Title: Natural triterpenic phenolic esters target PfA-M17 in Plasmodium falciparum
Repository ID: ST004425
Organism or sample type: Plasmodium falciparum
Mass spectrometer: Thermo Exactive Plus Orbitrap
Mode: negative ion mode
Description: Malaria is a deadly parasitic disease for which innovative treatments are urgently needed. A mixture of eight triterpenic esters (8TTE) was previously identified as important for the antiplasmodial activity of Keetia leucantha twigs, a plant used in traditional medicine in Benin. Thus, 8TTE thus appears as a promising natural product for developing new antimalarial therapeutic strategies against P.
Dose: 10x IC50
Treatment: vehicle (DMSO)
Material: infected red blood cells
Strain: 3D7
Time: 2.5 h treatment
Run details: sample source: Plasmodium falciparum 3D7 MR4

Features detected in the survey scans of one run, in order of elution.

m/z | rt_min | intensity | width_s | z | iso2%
382.258 | 19.09 | 1.2e6 | 5 | - | -
408.310 | 19.09 | 1.0e6 | 4 | - | -
611.389 | 19.09 | 8.1e5 | 5 | - | -
315.180 | 19.09 | 8.0e5 | 6 | - | -
302.188 | 19.09 | 7.9e5 | 5 | - | -
605.415 | 19.09 | 7.8e5 | 5 | - | -
493.363 | 19.09 | 6.9e5 | 5 | - | -
269.175 | 19.09 | 6.3e5 | 5 | - | -
384.310 | 19.09 | 6.1e5 | 7 | - | -
665.436 | 19.09 | 5.6e5 | 5 | - | -
341.207 | 19.09 | 4.7e5 | 11 | - | -
334.178 | 19.09 | 4.2e5 | 12 | - | -
636.420 | 19.09 | 4.2e5 | 11 | - | -
509.394 | 19.10 | 1.3e6 | 4 | 1 | -
471.342 | 19.10 | 1.3e6 | 6 | 1 | -
577.420 | 19.10 | 1.1e6 | 4 | - | -
485.358 | 19.10 | 1.1e6 | 4 | - | -
422.289 | 19.10 | 5.1e5 | 8 | - | -
353.207 | 19.10 | 3.9e5 | 8 | - | -
374.243 | 19.11 | 1.8e6 | 4 | - | -
627.420 | 19.11 | 1.4e6 | 4 | 1 | -
551.404 | 19.11 | 1.3e6 | 4 | - | -
372.218 | 19.11 | 1.1e6 | 6 | - | -
523.373 | 19.11 | 9.9e5 | 17 | 1 | -
359.290 | 19.11 | 8.5e5 | 10 | - | -
523.409 | 19.11 | 7.1e5 | 3 | - | -
571.394 | 19.11 | 6.3e5 | 7 | - | -
385.233 | 19.11 | 5.9e5 | 29 | - | -
599.425 | 19.11 | 4.3e5 | 8 | - | -
312.208 | 19.11 | 4.2e5 | 4 | - | -
348.238 | 19.11 | 4.0e5 | 3 | - | -
310.210 | 19.11 | 3.9e5 | 3 | - | -
487.373 | 19.11 | 3.9e5 | 7 | - | -
288.217 | 19.12 | 3.3e6 | 5 | 1 | -
375.248 | 19.12 | 2.4e6 | 8 | 1 | -
559.394 | 19.12 | 2.1e6 | 4 | 1 | -
629.399 | 19.12 | 1.6e6 | 6 | 1 | -
573.410 | 19.12 | 1.4e6 | 3 | 1 | -
542.415 | 19.12 | 8.9e5 | 4 | - | -
513.352 | 19.12 | 7.6e5 | 4 | - | -
458.311 | 19.12 | 7.1e5 | 5 | - | -
394.222 | 19.12 | 5.9e5 | 10 | - | -
302.232 | 19.12 | 5.0e5 | 5 | - | -
322.274 | 19.12 | 4.0e5 | 4 | - | -
362.217 | 19.12 | 3.9e5 | 4 | - | -
601.405 | 19.13 | 2.5e6 | 4 | 1 | -
380.243 | 19.13 | 2.4e6 | 6 | 1 | -
352.188 | 19.13 | 2.4e6 | 6 | 1 | 33
279.207 | 19.13 | 1.3e6 | 7 | - | -
591.399 | 19.13 | 9.6e5 | 7 | - | -
556.430 | 19.13 | 6.2e5 | 4 | - | -
404.263 | 19.13 | 6.1e5 | 5 | - | -
670.462 | 19.13 | 4.3e5 | 4 | - | -
543.363 | 19.14 | 1.7e6 | 7 | 1 | -
584.425 | 19.14 | 1.4e6 | 4 | 1 | -
409.305 | 19.14 | 1.3e6 | 6 | 1 | -
563.404 | 19.14 | 1.2e6 | 5 | 1 | -
251.175 | 19.14 | 1.1e6 | 6 | - | -
293.175 | 19.14 | 8.7e5 | 4 | - | -
265.143 | 19.14 | 7.1e5 | 4 | - | -
303.228 | 19.14 | 6.4e5 | 4 | - | -
346.203 | 19.14 | 5.1e5 | 4 | - | -
671.436 | 19.14 | 5.0e5 | 2 | - | -
313.212 | 19.15 | 2.5e6 | 9 | 1 | -
373.233 | 19.15 | 1.8e6 | 6 | 1 | -
335.209 | 19.15 | 1.7e6 | 10 | - | -
607.394 | 19.15 | 1.3e6 | 8 | - | -
327.180 | 19.15 | 9.6e5 | 10 | - | -
552.399 | 19.15 | 8.3e5 | 10 | 1 | -
580.394 | 19.15 | 7.3e5 | 5 | - | -
582.409 | 19.15 | 7.0e5 | 21 | - | -
585.410 | 19.15 | 6.8e5 | 5 | - | -
337.207 | 19.15 | 5.8e5 | 9 | - | -
623.389 | 19.15 | 5.0e5 | 11 | - | -
650.434 | 19.15 | 4.9e5 | 10 | - | -
316.167 | 19.15 | 4.9e5 | 20 | - | -
596.426 | 19.16 | 4.1e6 | 5 | 1 | -
592.394 | 19.16 | 3.3e6 | 4 | 1 | -
355.223 | 19.16 | 2.7e6 | 12 | 1 | -
351.264 | 19.16 | 2.5e6 | 6 | 1 | -
318.227 | 19.16 | 2.0e6 | 6 | - | -
612.420 | 19.16 | 1.9e6 | 7 | 1 | -
407.253 | 19.16 | 1.9e6 | 6 | 1 | -
577.383 | 19.16 | 1.4e6 | 5 | 1 | -
252.196 | 19.16 | 1.3e6 | 9 | - | -
525.352 | 19.16 | 1.2e6 | 11 | 1 | -
331.178 | 19.16 | 1.1e6 | 8 | - | -
387.240 | 19.16 | 1.0e6 | 6 | - | -
610.404 | 19.16 | 1.0e6 | 6 | 1 | -
583.394 | 19.16 | 8.3e5 | 7 | - | -
555.399 | 19.16 | 7.0e5 | 7 | - | -
280.227 | 19.16 | 6.2e5 | 6 | - | -
523.337 | 19.16 | 5.4e5 | 6 | - | -
353.316 | 19.16 | 5.2e5 | 7 | - | -
522.353 | 19.16 | 5.2e5 | 11 | - | -
636.493 | 19.16 | 5.1e5 | 7 | - | -
444.051 | 19.16 | 4.5e5 | 3 | - | -
649.441 | 19.16 | 4.5e5 | 6 | - | -
389.237 | 19.16 | 3.9e5 | 4 | - | -
323.196 | 19.16 | 3.8e5 | 21 | - | -
648.456 | 19.17 | 2.1e6 | 4 | 1 | -
594.410 | 19.17 | 1.9e6 | 5 | 1 | -
358.203 | 19.17 | 1.7e6 | 6 | - | -
609.373 | 19.17 | 1.4e6 | 6 | 1 | -
402.209 | 19.17 | 1.1e6 | 5 | - | -
664.451 | 19.17 | 7.5e5 | 7 | 1 | -
399.357 | 19.17 | 4.6e5 | 8 | - | -
622.441 | 19.17 | 3.9e5 | 15 | - | -
620.425 | 19.18 | 4.8e5 | 6 | - | -
401.213 | 19.18 | 4.8e5 | 4 | - | -
622.404 | 19.18 | 4.7e5 | 7 | - | -
647.425 | 19.18 | 4.2e5 | 3 | - | -
315.191 | 19.19 | 2.1e6 | 5 | - | -
606.410 | 19.19 | 1.7e6 | 4 | 1 | -
386.326 | 19.19 | 1.5e6 | 7 | 1 | -
580.431 | 19.19 | 1.4e6 | 5 | 1 | -
624.420 | 19.19 | 5.7e5 | 10 | - | -
255.170 | 19.19 | 5.4e5 | 7 | - | -
387.248 | 19.19 | 4.9e5 | 12 | - | -
652.451 | 19.19 | 4.6e5 | 11 | - | -
345.194 | 19.20 | 5.1e5 | 4 | - | -
366.227 | 19.21 | 1.6e6 | 16 | - | -
610.441 | 19.21 | 1.3e6 | 7 | 1 | -
386.289 | 19.21 | 7.7e5 | 6 | - | -
307.238 | 19.21 | 6.9e5 | 5 | - | -
451.316 | 19.21 | 5.4e5 | 4 | - | -
609.482 | 19.21 | 4.8e5 | 3 | - | -
629.508 | 19.21 | 4.2e5 | 3 | - | -
596.535 | 19.22 | 3.4e6 | 4 | 1 | -
371.290 | 19.22 | 3.1e6 | 5 | 1 | -
313.248 | 19.22 | 2.9e6 | 5 | 1 | -
425.337 | 19.22 | 2.1e6 | 5 | 1 | -
645.457 | 19.22 | 1.9e6 | 3 | 1 | -
622.513 | 19.22 | 1.4e6 | 4 | 1 | -
370.222 | 19.22 | 1.3e6 | 17 | - | -
349.224 | 19.22 | 1.3e6 | 5 | - | -
344.257 | 19.22 | 1.1e6 | 4 | - | -
612.529 | 19.22 | 9.0e5 | 4 | 1 | -
626.436 | 19.22 | 7.6e5 | 7 | - | -
368.206 | 19.22 | 7.4e5 | 7 | - | -
568.466 | 19.22 | 6.8e5 | 3 | - | -
626.545 | 19.22 | 6.8e5 | 3 | - | -
415.352 | 19.22 | 6.3e5 | 7 | - | -
359.206 | 19.22 | 5.9e5 | 9 | - | -
337.212 | 19.22 | 5.7e5 | 20 | - | -
568.503 | 19.22 | 5.7e5 | 5 | - | -
540.436 | 19.22 | 5.3e5 | 4 | - | -
594.446 | 19.22 | 5.0e5 | 8 | - | -
332.207 | 19.22 | 4.2e5 | 5 | - | -
299.196 | 19.22 | 4.0e5 | 7 | - | -
536.368 | 19.22 | 4.0e5 | 4 | - | -
335.196 | 19.22 | 3.9e5 | 6 | - | -
423.321 | 19.23 | 2.1e6 | 11 | 1 | -
373.310 | 19.23 | 1.8e6 | 5 | 1 | 87
661.561 | 19.23 | 1.0e6 | 3 | - | -
575.415 | 19.23 | 9.1e5 | 4 | - | -
541.456 | 19.23 | 7.2e5 | 4 | - | -
625.586 | 19.23 | 6.6e5 | 3 | - | -
610.513 | 19.23 | 5.0e5 | 4 | - | -
418.313 | 19.23 | 4.9e5 | 5 | - | -
324.180 | 19.23 | 4.7e5 | 6 | - | -
333.194 | 19.23 | 4.7e5 | 8 | - | -
526.457 | 19.23 | 4.3e5 | 10 | - | -
347.209 | 19.23 | 4.2e5 | 7 | - | -
317.199 | 19.23 | 3.8e5 | 3 | - | -
428.311 | 19.24 | 2.7e6 | 6 | 1 | -
661.452 | 19.24 | 2.1e6 | 4 | 1 | -
311.233 | 19.24 | 2.1e6 | 8 | 1 | -
345.238 | 19.24 | 1.4e6 | 21 | - | -
702.514 | 19.24 | 1.3e6 | 3 | 1 | -
697.535 | 19.24 | 1.1e6 | 4 | 1 | -
581.487 | 19.24 | 1.1e6 | 4 | - | -
381.238 | 19.24 | 7.5e5 | 21 | - | -
511.420 | 19.24 | 5.7e5 | 2 | - | -
386.238 | 19.24 | 5.3e5 | 4 | - | -
250.144 | 19.24 | 4.8e5 | 11 | - | -
611.498 | 19.24 | 4.6e5 | 6 | - | -
418.243 | 19.24 | 4.2e5 | 4 | - | -
291.206 | 19.24 | 4.2e5 | 7 | - | -
538.420 | 19.24 | 3.9e5 | 3 | - | -
401.337 | 19.24 | 4.0e6 | 15 | 1 | -
356.243 | 19.24 | 2.4e6 | 16 | 1 | -
269.175 | 19.24 | 1.5e6 | 7 | 1 | -
351.227 | 19.24 | 1.1e6 | 12 | - | -
401.264 | 19.24 | 9.2e5 | 9 | - | -
331.238 | 19.24 | 8.0e5 | 5 | - | -
304.167 | 19.24 | 7.7e5 | 4 | - | -
593.488 | 19.24 | 5.0e5 | 8 | - | -
410.289 | 19.24 | 4.9e5 | 6 | - | -
340.231 | 19.24 | 4.7e5 | 7 | - | -
269.194 | 19.25 | 3.7e6 | 4 | - | -
510.389 | 19.25 | 3.0e6 | 4 | 1 | -
313.164 | 19.25 | 1.7e6 | 7 | 1 | -
268.227 | 19.25 | 1.5e6 | 5 | - | -
631.478 | 19.25 | 1.4e6 | 4 | 1 | -
358.258 | 19.25 | 1.1e6 | 7 | - | -
345.274 | 19.25 | 9.6e5 | 12 | - | -
663.468 | 19.25 | 6.5e5 | 4 | - | -
526.392 | 19.25 | 5.2e5 | 11 | - | -
405.251 | 19.25 | 5.2e5 | 10 | - | -
